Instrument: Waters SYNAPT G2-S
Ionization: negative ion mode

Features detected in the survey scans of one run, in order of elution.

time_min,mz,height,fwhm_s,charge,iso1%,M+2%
1.24,279.017,1.6e3,5,-,-,-
1.24,471.924,1.6e3,7,-,-,-
1.24,281.027,1.5e3,5,-,-,-
1.24,363.085,1.5e3,7,-,-,-
1.24,158.925,1.3e3,10,-,-,-
1.24,343.066,1.1e3,11,-,-,-
1.24,629.047,1.1e3,4,-,-,-
1.24,223.108,9.5e2,6,-,-,-
1.24,369.005,9.0e2,7,-,-,-
1.24,541.077,5.1e2,9,-,-,-
1.24,247.003,4.2e2,7,-,-,-
1.25,336.908,6.5e3,9,-,-,-
1.25,148.973,5.9e3,8,-,-,-
1.25,217.988,4.2e3,8,-,-,-
1.25,308.079,3.8e3,6,1,17,-
1.25,277.001,3.4e3,4,-,-,-
1.25,165.021,3.2e3,6,-,-,-
1.25,298.953,2.0e3,8,-,-,-
1.25,504.094,1.6e3,4,-,-,-
1.25,123.008,1.5e3,7,-,-,-
1.25,257.077,1.3e3,4,-,-,-
1.25,338.905,1.3e3,9,-,-,-
1.25,202.965,1.2e3,6,-,-,-
1.25,230.067,1.1e3,5,-,-,-
1.25,365.154,8.9e2,7,-,-,-
1.25,322.931,8.9e2,6,-,-,-
1.25,248.968,8.3e2,11,-,-,-
1.25,485.118,8.2e2,7,-,-,-
1.25,384.978,7.4e2,6,-,-,-
1.25,149.972,7.3e2,6,-,-,-
1.25,149.475,6.9e2,6,-,-,-
1.25,212.056,5.2e2,9,-,-,-
1.27,320.934,6.9e3,9,-,-,-
1.27,148.040,3.2e3,5,-,-,-
1.27,362.050,2.0e3,6,-,-,-
1.27,139.040,2.0e3,9,-,-,-
1.27,614.238,1.6e3,6,-,-,-
1.27,399.942,1.6e3,5,-,-,-
1.27,124.016,1.5e3,8,-,-,-
1.27,136.040,1.0e3,7,-,-,-
1.27,479.079,9.5e2,4,-,-,-
1.27,275.076,8.9e2,5,-,-,-
1.27,282.062,8.2e2,6,-,-,-
1.27,103.003,7.1e2,11,-,-,-
1.27,133.051,6.7e2,6,-,-,-
1.27,136.016,4.7e2,4,-,-,-
1.29,234.007,5.4e3,4,-,-,-
1.29,231.991,4.9e3,4,-,-,-
1.29,243.098,3.2e3,6,-,-,-
1.29,308.097,2.7e3,6,-,-,-
1.29,444.018,2.7e3,5,-,-,-
1.29,184.062,2.4e3,7,1,12,-
1.29,459.994,1.7e3,7,-,-,-
1.29,224.059,1.2e3,4,-,-,-
1.29,264.080,1.1e3,6,-,-,-
1.29,313.055,1.1e3,14,-,-,-
1.29,152.035,9.2e2,11,-,-,-
1.32,202.072,5.8e3,6,-,-,-
1.32,359.071,3.1e3,6,1,23,-
1.32,470.090,2.9e3,7,1,17,-
1.32,187.025,2.2e3,4,-,-,-
1.32,295.129,1.7e3,7,-,-,-
1.32,306.062,1.4e3,5,-,-,-
1.32,296.117,1.2e3,7,-,-,-
1.32,158.082,9.8e2,5,-,-,-
1.32,351.053,7.2e2,17,-,-,-
1.32,140.072,5.9e2,6,-,-,-
1.33,250.038,5.2e3,6,-,-,-
1.33,232.028,4.0e3,6,-,-,-
1.33,147.066,3.5e3,5,-,-,-
1.33,130.087,2.6e3,5,-,-,-
1.33,337.077,2.4e3,3,-,-,-
1.33,206.049,1.3e3,7,-,-,-
1.33,232.083,1.2e3,6,-,-,-
1.33,343.914,1.1e3,19,-,-,-
1.33,329.986,1.0e3,5,-,-,-
1.33,276.108,9.3e2,7,-,-,-
1.33,358.055,8.6e2,6,-,-,-
1.33,260.077,8.3e2,4,-,-,-
1.33,154.015,8.0e2,5,-,-,-
1.33,110.024,7.5e2,5,-,-,-
1.33,395.875,5.2e2,12,-,-,-
1.33,300.073,4.8e2,6,-,-,-
1.35,383.117,6.1e3,4,-,-,-
1.35,512.064,3.1e3,14,1,33,23
1.35,246.002,2.2e3,12,-,-,-
1.35,323.096,1.9e3,12,-,-,-
1.35,135.030,1.6e3,5,-,-,-
1.35,203.056,1.4e3,8,-,-,-
1.35,481.086,1.3e3,6,-,-,-
1.35,475.106,1.3e3,4,-,-,-
1.35,183.030,1.2e3,6,-,-,-
1.35,317.051,1.0e3,3,-,-,-
1.35,419.093,9.3e2,5,-,-,-
1.35,129.056,9.0e2,5,-,-,-
1.35,271.093,8.3e2,5,-,-,-
1.35,175.061,6.4e2,4,-,-,-
1.35,287.087,5.1e2,15,-,-,-
1.37,283.067,3.9e3,3,-,-,-
1.37,248.970,3.7e3,4,-,-,-
1.37,280.085,2.7e3,4,-,-,-
1.37,169.014,2.4e3,4,-,-,-
1.37,307.950,2.1e3,4,-,-,-
1.37,402.069,2.0e3,4,-,-,-
1.37,142.087,2.0e3,6,-,-,-
1.37,391.080,1.5e3,3,-,-,-
1.37,114.093,1.5e3,6,-,-,-
1.37,218.012,1.4e3,4,-,-,-
1.37,422.070,7.4e2,8,-,-,-
1.37,307.061,7.3e2,7,-,-,-
1.37,341.145,7.2e2,4,-,-,-
1.37,651.094,5.7e2,8,-,-,-
1.37,194.927,5.4e2,23,-,-,-
1.39,186.077,7.0e3,7,1,13,-
1.39,272.991,4.8e3,17,1,11,-
1.39,141.019,2.4e3,4,-,-,-
1.39,281.088,1.6e3,5,-,-,-
1.39,213.088,1.3e3,7,-,-,-
1.39,238.082,1.2e3,5,-,-,-
1.39,408.090,5.4e2,8,-,-,-
1.39,178.051,5.3e2,6,-,-,-
1.40,230.012,7.1e3,4,-,-,-
1.40,452.080,3.6e3,5,1,28,-
1.40,379.032,3.6e3,4,-,-,-
1.40,439.013,3.4e3,4,-,-,-
1.40,454.986,2.5e3,7,1,11,-
1.40,193.035,2.4e3,10,-,-,-
1.40,663.127,2.3e3,4,1,22,-
1.40,481.067,2.1e3,3,-,-,-
1.40,155.035,2.1e3,4,-,-,-
1.40,301.056,2.0e3,4,-,-,-
1.40,331.066,1.7e3,7,-,-,-
1.40,195.077,1.2e3,4,-,-,-
1.40,236.059,9.7e2,3,-,-,-
1.42,326.050,7.6e3,4,-,-,-
1.42,144.066,5.8e3,4,-,-,-
1.42,278.069,2.6e3,8,1,20,-
1.42,271.990,2.4e3,10,-,-,-
1.42,269.125,1.9e3,6,-,-,-
1.42,291.017,1.8e3,3,-,-,-
1.42,145.051,1.5e3,6,-,-,-
1.42,131.082,1.3e3,3,-,-,-
1.42,192.033,1.3e3,4,-,-,-
1.42,469.541,1.2e3,9,-,-,-
1.42,100.077,1.0e3,5,-,-,-
1.42,339.055,6.4e2,6,-,-,-
1.42,166.017,5.7e2,8,-,-,-
1.42,290.034,5.3e2,5,-,-,-
1.44,170.046,4.8e3,4,-,-,-
1.44,535.163,4.1e3,4,-,-,-
1.44,301.103,3.3e3,5,-,-,-
1.44,202.017,2.7e3,4,-,-,-
1.44,126.056,2.6e3,4,-,-,-
1.44,511.072,2.2e3,4,-,-,-
1.44,157.014,1.6e3,5,-,-,-
1.44,338.050,1.5e3,11,-,-,-
1.44,188.092,1.5e3,9,-,-,-
1.44,188.056,1.4e3,6,-,-,-
1.44,343.102,1.3e3,4,-,-,-
1.44,307.102,1.2e3,4,-,-,-
1.44,398.022,1.1e3,4,-,-,-
1.44,249.061,7.8e2,5,-,-,-
1.44,230.067,7.1e2,13,-,-,-
1.44,336.038,5.1e2,12,-,-,-
1.45,250.038,7.0e3,5,-,-,-
1.45,205.071,3.5e3,5,-,-,-
1.45,251.070,3.3e3,5,-,-,-
1.45,241.046,3.3e3,7,-,-,-
1.45,367.031,3.1e3,5,-,-,-
1.45,334.113,3.0e3,7,-,-,-
1.45,259.093,2.3e3,5,-,-,-
1.45,210.038,1.7e3,8,-,-,-
1.45,183.077,1.6e3,5,-,-,-
1.45,327.130,1.5e3,9,-,-,-
1.45,216.909,9.8e2,18,-,-,-
1.45,187.061,9.3e2,7,-,-,-
1.45,377.082,5.6e2,12,-,-,-
1.45,431.108,4.4e2,7,-,-,-
1.45,341.100,4.2e2,10,-,-,-
1.47,290.087,4.5e3,6,-,-,-
1.47,286.092,3.7e3,6,-,-,-
1.47,241.082,3.2e3,4,-,-,-
1.47,261.055,2.8e3,5,-,-,-
1.47,409.123,2.6e3,4,-,-,-
1.47,172.098,1.9e3,7,-,-,-
1.47,233.012,1.8e3,5,-,-,-
1.47,375.128,1.6e3,5,-,-,-
1.47,287.034,1.5e3,7,-,-,-
1.47,429.123,1.3e3,6,-,-,-
1.47,238.076,1.2e3,6,-,-,-
1.47,197.093,9.1e2,5,-,-,-
1.47,179.056,7.9e2,20,-,-,-
1.47,296.058,7.0e2,7,-,-,-
1.47,232.883,6.1e2,13,-,-,-
1.47,477.083,5.5e2,10,-,-,-
1.47,269.024,4.6e2,7,-,-,-
1.47,407.025,4.5e2,10,-,-,-
1.47,270.992,4.3e2,6,-,-,-
1.50,344.097,4.2e3,4,-,-,-
1.50,245.059,2.5e3,5,-,-,-
1.50,232.028,2.5e3,5,-,-,-
1.50,123.009,2.1e3,5,-,-,-
1.50,398.143,1.9e3,5,-,-,-
1.50,224.963,1.9e3,8,-,-,-
1.50,387.091,1.5e3,9,-,-,-
1.50,353.106,1.1e3,5,-,-,-
1.50,190.017,5.9e2,11,-,-,-
1.52,277.997,7.5e3,7,1,31,-
1.52,135.045,4.1e3,6,-,-,-
1.52,394.912,2.2e3,6,-,-,-
1.52,238.094,2.0e3,3,-,-,-
1.52,331.078,1.2e3,4,-,-,-
1.52,809.251,9.2e2,3,-,-,-
1.52,302.086,9.2e2,8,-,-,-
1.52,208.989,9.1e2,6,-,-,-
1.52,458.029,8.4e2,15,-,-,-
1.52,479.084,8.0e2,8,-,-,-
1.52,333.078,6.7e2,8,-,-,-
1.53,213.088,6.0e3,4,-,-,-
1.53,120.012,4.9e3,3,-,-,-
1.53,179.035,3.4e3,7,-,-,-
1.53,145.098,3.0e3,4,-,-,-
1.53,330.075,2.9e3,4,-,-,-
1.53,262.001,2.5e3,4,-,-,-
1.53,192.981,1.9e3,6,-,-,-
1.53,428.041,1.8e3,5,-,-,-
1.53,200.986,1.7e3,10,-,-,-
1.53,357.968,1.6e3,4,-,-,-
1.53,183.024,1.4e3,4,-,-,-
1.53,378.939,1.2e3,7,-,-,-
1.53,499.061,1.1e3,3,-,-,-
1.53,467.090,9.0e2,4,-,-,-
1.53,107.050,6.4e2,5,-,-,-
1.53,382.117,5.2e2,8,-,-,-
1.55,203.997,7.2e3,5,-,-,-
1.55,435.075,4.1e3,4,-,-,-
1.55,266.034,2.8e3,4,-,-,-
1.55,219.077,2.7e3,4,-,-,-
1.55,369.139,2.2e3,4,-,-,-
1.55,227.056,1.9e3,4,-,-,-
1.55,186.077,1.6e3,3,-,-,-
1.55,634.066,1.0e3,4,-,-,-
1.55,356.060,9.4e2,12,-,-,-
1.55,300.119,8.2e2,10,-,-,-
1.55,299.123,7.9e2,9,-,-,-
1.55,345.129,7.2e2,12,-,-,-
1.55,282.064,5.5e2,5,-,-,-
1.57,309.118,7.4e3,11,1,15,-
1.57,297.118,5.6e3,5,-,-,-
1.57,454.190,3.2e3,6,-,-,-
1.57,230.012,2.4e3,3,-,-,-
1.57,354.081,2.1e3,5,-,-,-
1.57,269.078,2.0e3,3,-,-,-
1.57,389.107,1.9e3,4,-,-,-
1.57,171.066,1.8e3,6,-,-,-
1.57,552.155,1.4e3,4,-,-,-
1.57,341.145,1.2e3,8,-,-,-
1.57,128.071,1.0e3,13,-,-,-
1.57,307.049,1.0e3,5,-,-,-
1.57,425.038,8.5e2,8,-,-,-
1.57,274.129,8.1e2,3,-,-,-
1.57,292.996,4.3e2,7,-,-,-
1.59,238.021,7.8e3,6,1,12,10
1.59,273.060,4.4e3,4,-,-,-
1.59,253.038,4.0e3,3,-,-,-
1.59,359.061,3.5e3,3,-,-,-
1.59,293.033,3.0e3,5,-,-,-
1.59,172.061,2.8e3,7,-,-,-
1.59,301.055,1.9e3,4,-,-,-
1.59,141.019,1.3e3,4,-,-,-
1.59,539.071,8.8e2,5,-,-,-
1.59,278.033,8.0e2,5,-,-,-
1.59,493.114,6.2e2,6,-,-,-
1.60,265.092,7.4e3,5,-,-,-
1.60,160.062,5.8e3,5,-,-,-
1.60,244.082,5.1e3,5,-,-,-
1.60,540.238,3.6e3,4,-,-,-
1.60,124.007,3.1e3,8,-,-,-
1.60,184.061,2.7e3,4,-,-,-
1.60,368.097,1.2e3,4,-,-,-
1.62,189.040,5.4e3,4,-,-,-
1.62,232.082,4.1e3,7,-,-,-
1.62,211.072,3.3e3,4,-,-,-
1.62,160.040,3.2e3,3,-,-,-
1.62,424.082,3.1e3,3,-,-,-
1.62,410.069,2.7e3,5,-,-,-
1.62,171.030,1.9e3,3,-,-,-
1.62,190.018,1.6e3,13,-,-,-
1.62,241.118,1.2e3,6,-,-,-
1.62,425.032,1.2e3,10,-,-,-
1.62,625.155,1.1e3,6,-,-,-
1.62,217.976,6.1e2,5,-,-,-
1.64,267.073,7.2e3,9,-,-,-
1.64,178.053,3.6e3,3,-,-,-
1.64,302.080,3.4e3,6,-,-,-
1.64,204.087,2.9e3,4,-,-,-
1.64,245.060,2.4e3,6,-,-,-
1.64,213.087,2.3e3,6,-,-,-
1.64,320.091,2.3e3,3,-,-,-
1.64,243.049,2.2e3,3,-,-,-
1.64,757.245,1.9e3,3,-,-,-
1.64,239.066,1.8e3,4,-,-,-
1.64,271.045,1.6e3,12,-,-,-
1.64,285.072,1.5e3,5,-,-,-
1.64,371.098,1.3e3,8,-,-,-
1.64,341.048,1.3e3,6,-,-,-
1.64,216.033,1.2e3,6,-,-,-
1.64,156.066,1.1e3,8,-,-,-
1.64,393.095,1.1e3,7,-,-,-
1.64,379.032,8.8e2,8,-,-,-
1.64,452.079,8.1e2,9,-,-,-
1.64,317.087,7.8e2,8,-,-,-
1.64,274.092,6.7e2,6,-,-,-
1.64,157.050,5.7e2,6,-,-,-
1.65,250.075,6.9e3,5,-,-,-
1.65,279.017,4.3e3,6,-,-,-
1.65,339.068,4.1e3,4,-,-,-
1.65,143.035,3.8e3,4,-,-,-
1.65,213.040,3.2e3,6,-,-,-
1.65,121.030,2.8e3,10,-,-,-
1.65,319.061,2.4e3,7,-,-,-
1.65,435.075,2.4e3,5,-,-,-
1.65,382.115,2.3e3,6,-,-,-
1.65,505.115,2.1e3,4,-,-,-
1.65,335.098,1.8e3,8,-,-,-
1.65,200.056,1.6e3,5,-,-,-
1.65,403.086,1.0e3,6,-,-,-
1.65,285.107,8.4e2,9,-,-,-
1.65,242.067,7.7e2,9,-,-,-
1.65,140.035,7.4e2,15,-,-,-
1.65,274.038,5.4e2,7,-,-,-
1.68,281.123,3.2e3,6,-,-,-
1.68,254.981,2.8e3,12,-,-,-
1.68,372.050,2.0e3,5,-,-,-
1.68,257.078,1.7e3,9,-,-,-
1.68,582.247,1.6e3,5,-,-,-
1.68,353.107,1.5e3,8,-,-,-
1.68,405.137,1.0e3,9,-,-,-
1.68,335.053,9.8e2,6,-,-,-
1.68,185.045,6.3e2,10,-,-,-
1.70,329.050,5.9e3,8,-,-,-
1.70,296.099,4.5e3,3,-,-,-
1.70,148.040,4.4e3,3,-,-,-
1.70,239.056,3.9e3,7,-,-,-
1.70,262.002,3.3e3,6,-,-,-
1.70,311.087,2.7e3,3,-,-,-
1.70,115.040,2.7e3,6,-,-,-
1.70,421.003,2.6e3,6,-,-,-
1.70,299.039,1.7e3,8,-,-,-
1.70,123.009,1.3e3,7,-,-,-
1.70,260.077,9.9e2,7,-,-,-
1.70,253.047,7.8e2,9,-,-,-
1.72,419.117,7.0e3,6,-,-,-
1.72,173.045,6.9e3,4,-,-,-
1.72,214.071,5.8e3,4,-,-,-
1.72,305.044,5.6e3,7,-,-,-
1.72,293.086,5.6e3,4,-,-,-
1.72,230.012,5.5e3,3,-,-,-
1.72,342.081,4.8e3,5,-,-,-
1.72,491.101,4.1e3,6,-,-,-
1.72,283.043,3.9e3,5,-,-,-
1.72,260.022,2.9e3,12,-,-,-
1.72,243.134,2.7e3,5,-,-,-
1.72,129.056,2.6e3,3,-,-,-
1.72,308.079,2.5e3,6,-,-,-
1.72,417.101,2.5e3,6,-,-,-
1.72,261.055,2.5e3,6,-,-,-
1.72,241.046,2.2e3,5,-,-,-
1.72,211.061,2.2e3,9,-,-,-
1.72,423.021,2.1e3,3,-,-,-
1.72,384.093,2.1e3,10,-,-,-
1.72,375.089,2.0e3,5,-,-,-
1.72,256.081,1.7e3,5,-,-,-
1.72,418.126,1.6e3,9,-,-,-
1.72,302.135,1.4e3,3,-,-,-
1.72,257.031,1.3e3,6,-,-,-
1.72,233.102,1.0e3,6,-,-,-
1.72,348.087,1.0e3,13,-,-,-
1.72,531.094,8.9e2,8,-,-,-
1.72,155.035,7.5e2,9,-,-,-
1.72,372.091,7.3e2,12,-,-,-
1.72,149.026,7.0e2,9,-,-,-
1.73,471.159,7.8e3,3,-,-,-
1.73,142.051,7.3e3,5,-,-,-
1.73,173.009,5.1e3,5,-,-,-
1.73,341.089,3.8e3,6,-,-,-
1.73,246.007,3.8e3,5,-,-,-
1.73,252.087,3.7e3,4,-,-,-
1.73,257.065,3.2e3,6,-,-,-
1.73,246.097,2.9e3,4,-,-,-
1.73,227.067,2.8e3,5,-,-,-
1.73,245.113,2.4e3,8,-,-,-
1.73,187.061,2.0e3,9,-,-,-
1.73,398.108,1.8e3,7,-,-,-
1.73,351.127,1.6e3,13,-,-,-
1.73,276.019,1.6e3,6,-,-,-
1.73,228.087,1.5e3,9,-,-,-
1.73,505.117,1.4e3,4,-,-,-
1.73,101.061,1.4e3,7,-,-,-
1.73,183.077,1.4e3,6,-,-,-
